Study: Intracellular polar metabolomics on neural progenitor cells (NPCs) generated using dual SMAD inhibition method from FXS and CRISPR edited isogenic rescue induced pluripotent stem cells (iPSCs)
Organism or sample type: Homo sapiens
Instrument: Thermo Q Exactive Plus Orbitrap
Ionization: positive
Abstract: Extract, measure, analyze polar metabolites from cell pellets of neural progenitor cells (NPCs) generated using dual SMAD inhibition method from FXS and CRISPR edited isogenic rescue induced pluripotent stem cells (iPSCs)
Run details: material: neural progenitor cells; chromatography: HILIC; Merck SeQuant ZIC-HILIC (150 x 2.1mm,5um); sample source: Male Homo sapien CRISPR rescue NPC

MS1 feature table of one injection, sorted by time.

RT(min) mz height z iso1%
8.55 637.155 1.8e5 - -
8.55 77.022 1.4e5 - -
8.55 291.064 1.3e5 - -
8.55 182.165 9.5e4 - -
8.55 339.373 9.2e4 - -
8.55 168.149 9.2e4 - -
8.55 75.058 8.4e4 - -
8.57 519.178 3.9e5 1 29
8.57 239.106 3.3e5 - -
8.57 163.006 1.7e5 - -
8.57 277.061 1.5e5 - -
8.57 348.043 1.1e5 - -
8.57 175.108 6.6e4 - -
8.57 568.184 6.3e4 - -
8.60 179.154 5.8e5 - -
8.60 226.037 4.1e5 - -
8.60 477.113 2.8e5 - -
8.60 264.101 2.6e5 - -
8.60 308.105 2.4e5 - -
8.60 252.107 2.1e5 - -
8.60 352.054 1.8e5 - -
8.60 91.054 1.7e5 - -
8.60 493.091 1.3e5 - -
8.60 127.106 1.0e5 - -
8.60 244.165 9.6e4 - -
8.60 134.117 9.5e4 - -
8.60 160.097 8.7e4 - -
8.60 134.027 8.5e4 - -
8.60 215.102 7.4e4 - -
8.60 116.017 7.4e4 - -
8.62 76.040 4.5e5 - -
8.62 130.056 3.5e5 - -
8.62 245.113 2.6e5 - -
8.62 79.042 2.5e5 - -
8.62 183.080 2.5e5 - -
8.62 333.177 1.3e5 - -
8.62 213.094 1.3e5 - -
8.62 315.205 1.2e5 - -
8.62 222.116 9.2e4 - -
8.65 106.106 5.1e5 - -
8.65 88.040 3.9e5 - -
8.65 118.061 3.3e5 - -
8.65 211.056 3.1e5 - -
8.65 251.096 2.0e5 - -
8.65 156.149 1.5e5 - -
8.65 339.064 1.4e5 - -
8.65 283.014 1.3e5 - -
8.65 164.092 1.1e5 - -
8.65 319.080 1.1e5 - -
8.65 188.092 1.0e5 - -
8.65 167.093 1.0e5 - -
8.67 85.029 5.6e5 - -
8.67 513.139 5.5e5 - -
8.67 216.063 4.1e5 - -
8.67 333.060 2.3e5 - -
8.67 227.033 2.1e5 - -
8.67 85.042 1.9e5 - -
8.67 166.046 1.3e5 - -
8.69 98.984 5.6e5 - -
8.69 228.232 1.7e5 - -
8.69 252.082 1.6e5 - -
8.69 134.081 1.4e5 - -
8.69 164.128 9.0e4 - -
8.72 284.032 3.7e5 - -
8.72 111.044 2.7e5 - -
8.72 148.002 1.6e5 - -
8.74 449.087 5.1e5 - -
8.74 353.095 4.6e5 - -
8.74 505.083 3.1e5 - -
8.74 299.100 1.1e5 - -
8.74 124.044 9.5e4 - -
8.74 80.973 9.2e4 - -
8.76 487.072 4.1e5 - -
8.76 572.186 2.5e5 - -
8.76 140.011 2.2e5 - -
8.76 214.099 1.9e5 - -
8.76 71.073 1.4e5 - -
8.76 480.646 1.2e5 - -
8.76 180.138 1.1e5 - -
8.76 470.157 1.0e5 - -
8.79 592.161 4.4e5 - -
8.79 166.026 3.5e5 - -
8.79 316.574 2.3e5 - -
8.79 417.112 2.3e5 - -
8.79 162.102 1.5e5 - -
8.79 130.123 1.1e5 - -
8.81 578.226 3.1e5 - -
8.81 405.095 2.1e5 - -
8.81 91.784 1.2e5 - -
8.83 265.079 4.6e5 - -
8.83 286.590 4.3e5 - -
8.83 469.657 2.9e5 - -
8.83 116.034 2.4e5 - -
8.83 159.076 1.8e5 - -
8.83 118.123 1.7e5 - -
8.83 185.294 1.3e5 - -
8.86 263.049 5.8e5 - -
8.86 74.024 2.4e5 - -
8.86 473.137 2.2e5 - -
8.86 294.579 2.1e5 - -
8.86 149.128 1.2e5 - -
8.86 144.102 1.2e5 - -
8.88 156.113 1.5e5 - -
8.88 247.106 1.1e5 - -
8.88 165.113 9.0e4 - -
8.88 326.228 8.0e4 - -
8.90 339.080 1.7e5 - -
8.93 417.142 1.5e5 - -
8.93 268.186 1.0e5 - -
8.93 136.087 8.5e4 - -
8.95 333.168 1.0e5 - -
8.95 315.206 9.6e4 - -
8.95 156.991 8.2e4 - -
8.95 188.139 7.6e4 - -
8.95 136.097 7.3e4 - -
8.95 124.052 7.0e4 - -
8.95 133.061 6.8e4 - -
8.98 158.129 1.7e5 - -
8.98 358.217 9.7e4 - -
8.98 167.093 8.2e4 - -
8.98 134.117 6.7e4 - -
8.98 328.124 6.6e4 - -
8.98 269.162 4.7e4 - -
9.00 70.066 4.3e5 - -
9.00 71.073 2.1e5 - -
9.00 223.165 1.3e5 - -
9.00 231.181 9.1e4 - -
9.00 912.164 8.9e4 - -
9.00 118.134 7.9e4 - -
9.00 182.092 7.0e4 - -
9.00 120.081 6.6e4 - -
9.02 193.154 1.0e5 - -
9.02 131.081 6.4e4 - -
9.02 173.128 6.1e4 - -
9.02 248.112 5.1e4 - -
9.02 202.107 4.4e4 - -
9.05 431.072 2.3e5 - -
9.05 308.064 2.0e5 - -
9.05 192.032 1.2e5 - -
9.05 146.129 1.1e5 - -
9.05 151.061 9.1e4 - -
9.05 75.057 6.8e4 - -
9.05 186.196 5.7e4 - -
9.05 164.070 5.0e4 - -
9.07 139.018 5.8e5 - -
9.07 290.020 1.1e5 - -
9.07 791.154 8.1e4 - -
9.07 146.027 7.0e4 - -
9.07 142.105 7.0e4 - -
9.07 72.045 5.4e4 - -
9.07 190.097 5.1e4 - -
9.10 405.009 5.2e5 - -
9.10 422.035 2.5e5 - -
9.10 187.079 1.5e5 - -
9.10 276.118 8.5e4 - -
9.10 118.090 8.3e4 - -
9.10 292.102 7.8e4 - -
9.10 150.055 5.2e4 - -
9.10 140.126 4.8e4 - -
9.12 132.077 3.4e5 - -
9.12 284.196 1.9e5 - -
9.12 282.118 1.6e5 - -
9.12 227.125 1.2e5 - -
9.12 653.145 1.1e5 - -
9.12 212.084 7.2e4 - -
9.12 156.065 6.0e4 - -
9.12 81.034 5.9e4 - -
9.14 630.071 3.2e5 - -
9.14 120.102 2.1e5 - -
9.14 161.128 7.8e4 - -
9.14 303.137 7.1e4 - -
9.17 168.065 4.4e5 - -
9.17 324.059 3.2e5 - -
9.17 615.154 1.4e5 - -
9.17 182.165 1.1e5 - -
9.17 168.113 8.9e4 - -
9.17 118.082 8.8e4 - -
9.17 204.179 8.3e4 - -
9.17 180.113 7.5e4 - -
9.17 339.264 6.8e4 - -
9.17 148.087 5.7e4 - -
9.17 180.044 5.2e4 - -
9.17 192.138 5.2e4 - -
9.19 260.053 9.2e4 - -
9.19 268.118 6.5e4 - -
9.19 279.686 6.1e4 - -
9.21 82.014 2.1e5 - -
9.21 194.129 2.0e5 - -
9.21 236.139 1.2e5 - -
9.21 860.734 1.2e5 - -
9.21 73.077 1.1e5 - -
9.21 216.087 9.2e4 - -
9.21 210.124 7.7e4 - -
9.21 143.118 7.3e4 - -
9.21 200.139 6.1e4 - -
9.21 235.092 5.1e4 - -
9.24 70.066 5.1e5 - -
9.24 167.081 3.9e5 1 15
9.24 209.149 1.6e5 - -
9.24 89.108 1.5e5 - -
